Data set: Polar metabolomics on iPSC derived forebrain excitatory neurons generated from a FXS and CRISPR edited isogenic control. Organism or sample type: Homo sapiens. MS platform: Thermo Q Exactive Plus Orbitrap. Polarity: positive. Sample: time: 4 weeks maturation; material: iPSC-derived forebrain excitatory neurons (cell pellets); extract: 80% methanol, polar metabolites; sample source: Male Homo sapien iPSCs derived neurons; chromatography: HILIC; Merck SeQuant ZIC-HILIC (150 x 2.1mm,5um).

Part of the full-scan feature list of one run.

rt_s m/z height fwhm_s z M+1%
307 213.160 9.0e4 26 - -
307 166.053 8.6e4 12 - -
307 126.055 8.2e4 20 - -
307 170.065 6.7e4 30 - -
307 111.067 6.5e4 14 - -
307 210.059 5.1e4 7 - -
308 421.138 2.0e5 26 - -
308 372.319 1.6e5 32 - -
308 212.106 1.3e5 25 - -
308 203.139 1.2e5 22 - -
308 276.144 1.1e5 16 - -
308 161.096 1.1e5 40 - -
308 244.097 8.3e4 26 - -
308 118.082 7.7e4 12 - -
308 204.066 7.6e4 12 - -
308 155.081 7.3e4 26 - -
308 232.118 6.9e4 26 - -
308 220.097 6.5e4 16 - -
308 161.082 6.4e4 29 - -
308 111.044 5.9e4 10 - -
308 162.103 5.1e4 22 - -
308 184.108 4.6e4 10 - -
310 445.165 4.8e5 30 1 20
310 330.060 4.7e5 17 1 14
310 139.098 3.2e5 17 - -
310 294.155 1.7e5 22 - -
310 170.096 1.1e5 26 - -
310 178.097 8.5e4 7 - -
310 203.121 7.5e4 23 - -
310 206.117 7.4e4 26 - -
310 156.102 5.9e4 23 - -
311 277.199 2.2e5 195 - -
311 253.122 1.1e5 16 - -
311 423.182 6.5e4 13 - -
311 284.197 5.8e4 25 - -
311 133.079 5.5e4 19 - -
311 183.088 4.7e4 13 - -
311 335.158 4.6e4 19 - -
311 149.071 4.6e4 20 - -
313 153.066 6.9e4 23 - -
313 175.002 5.7e4 14 - -
313 171.138 5.3e4 22 - -
313 215.077 3.7e4 13 - -
313 439.185 3.3e4 7 - -
314 250.043 8.9e4 12 - -
314 234.185 7.9e4 27 - -
314 156.981 5.5e4 23 - -
314 158.986 5.5e4 30 - -
314 170.118 5.2e4 22 - -
314 141.051 4.8e4 17 - -
314 205.108 4.6e4 17 - -
316 266.054 1.2e5 19 - -
316 150.103 1.0e5 29 - -
316 461.167 1.0e5 13 - -
316 118.082 8.6e4 16 - -
316 160.097 7.2e4 30 - -
316 189.123 5.2e4 23 - -
316 101.060 4.3e4 9 - -
316 119.049 4.3e4 19 - -
316 75.056 4.2e4 27 - -
316 113.048 4.1e4 13 - -
316 175.087 3.2e4 7 - -
317 250.080 5.0e5 13 1 9
317 89.108 1.1e5 22 - -
317 455.188 1.0e5 12 - -
317 139.087 9.1e4 27 - -
317 268.104 7.7e4 29 - -
317 144.928 7.2e4 17 - -
317 133.076 5.8e4 25 - -
317 104.111 4.8e4 10 - -
317 125.038 4.7e4 22 - -
318 113.108 4.1e5 32 - -
318 128.954 4.1e5 15 - -
318 405.199 9.4e4 22 - -
318 216.123 7.6e4 22 - -
318 164.930 6.7e4 15 - -
318 98.080 4.1e4 17 - -
320 217.097 2.1e5 17 - -
320 262.165 1.6e5 19 - -
320 212.033 4.7e4 13 - -
320 232.169 3.0e4 6 - -
321 137.065 1.1e5 30 - -
321 150.055 5.7e4 25 - -
321 189.113 4.7e4 19 - -
321 161.092 4.0e4 9 - -
323 228.098 2.1e5 19 - -
323 217.118 6.2e4 16 - -
323 191.093 5.6e4 23 - -
323 165.102 5.0e4 22 - -
323 71.074 4.2e4 17 - -
324 176.066 1.7e5 10 - -
324 209.092 9.5e4 10 - -
324 319.055 8.9e4 9 - -
324 289.162 7.7e4 22 - -
324 259.190 5.1e4 26 - -
324 240.171 3.5e4 20 - -
326 130.050 2.1e5 24 - -
326 107.967 1.5e5 12 - -
326 169.076 1.4e5 17 - -
326 217.154 1.1e5 16 - -
326 153.102 7.6e4 29 - -
326 141.102 7.4e4 27 - -
326 137.059 5.1e4 16 - -
326 142.097 5.1e4 22 - -
326 86.035 3.5e4 7 - -
326 264.196 3.4e4 16 - -
326 238.180 3.1e4 10 - -
327 145.134 1.7e5 37 - -
327 186.124 1.3e5 105 - -
327 734.569 1.3e5 16 - -
327 118.082 1.1e5 10 - -
327 212.085 1.0e5 12 - -
327 370.233 9.8e4 9 - -
327 198.149 7.6e4 27 - -
327 170.092 7.5e4 30 - -
327 204.088 5.6e4 19 - -
327 228.123 5.5e4 7 - -
327 228.196 5.1e4 20 - -
329 163.054 2.1e5 12 - -
329 132.107 1.7e5 10 - -
329 115.123 1.3e5 66 - -
329 134.106 1.3e5 9 - -
329 132.106 1.1e5 9 - -
329 244.118 1.0e5 25 - -
329 168.150 9.9e4 16 - -
329 99.067 5.5e4 26 - -
329 177.139 5.4e4 22 - -
329 203.081 5.2e4 16 - -
329 393.297 5.1e4 22 - -
329 154.123 5.0e4 20 - -
329 113.082 4.2e4 17 - -
329 232.108 4.0e4 10 - -
330 146.980 2.1e5 130 - -
330 221.092 2.0e5 14 - -
330 129.139 1.5e5 26 - -
330 156.991 1.4e5 38 - -
330 118.091 9.5e4 25 - -
330 222.112 8.9e4 20 - -
330 428.275 8.3e4 26 - -
330 368.047 7.9e4 6 - -
330 514.312 7.5e4 7 - -
330 132.109 6.6e4 7 - -
330 133.108 6.0e4 9 - -
330 109.101 5.9e4 27 - -
330 118.123 5.5e4 20 - -
330 234.149 5.2e4 14 - -
330 108.056 4.0e4 9 - -
332 472.176 3.0e5 9 - -
332 81.045 2.4e5 101 - -
332 146.081 1.8e5 19 - -
332 207.107 1.1e5 30 - -
332 146.060 7.5e4 17 - -
332 165.139 5.7e4 16 - -
333 327.206 3.9e5 21 - -
333 168.077 2.9e5 16 - -
333 148.097 1.2e5 36 - -
333 506.113 9.0e4 6 - -
334 342.169 3.1e5 23 - -
334 198.112 2.6e5 13 - -
334 198.105 1.7e5 7 - -
334 119.086 1.2e5 36 - -
336 710.274 2.9e5 9 - -
336 753.250 2.7e5 9 - -
336 213.123 1.3e5 46 - -
337 534.123 4.4e5 27 - -
337 138.066 2.7e5 16 - -
337 111.069 2.2e5 14 - -
337 82.052 1.8e5 9 - -
337 154.097 1.8e5 30 - -
339 76.076 4.9e5 14 - -
339 134.071 2.8e5 23 - -
339 771.222 2.7e5 23 - -
339 157.134 1.6e5 24 - -
340 976.384 2.7e5 23 - -
340 734.275 2.1e5 7 - -
341 239.072 5.0e5 7 - -
341 181.080 4.9e5 14 - -
341 198.102 4.9e5 13 - -
341 174.149 4.7e5 23 - -
341 99.091 3.6e5 7 - -
341 299.043 2.1e5 31 - -
341 242.098 2.1e5 18 - -
343 239.082 4.4e5 17 - -
343 953.401 3.7e5 16 1 73
343 243.105 2.3e5 16 - -
344 515.160 4.0e5 27 - -
344 152.037 3.3e5 14 - -
344 85.029 2.6e5 14 - -
344 409.211 2.0e5 27 - -
344 198.178 1.9e5 18 - -
346 99.091 4.1e5 7 - -
346 132.095 3.3e5 16 - -
346 216.086 2.6e5 13 - -
346 236.083 2.2e5 24 - -
346 406.167 2.0e5 28 - -
346 127.123 1.8e5 16 - -
347 132.086 2.4e5 9 - -
347 222.116 2.2e5 24 - -
347 198.113 2.0e5 14 - -
349 221.095 2.7e5 7 - -
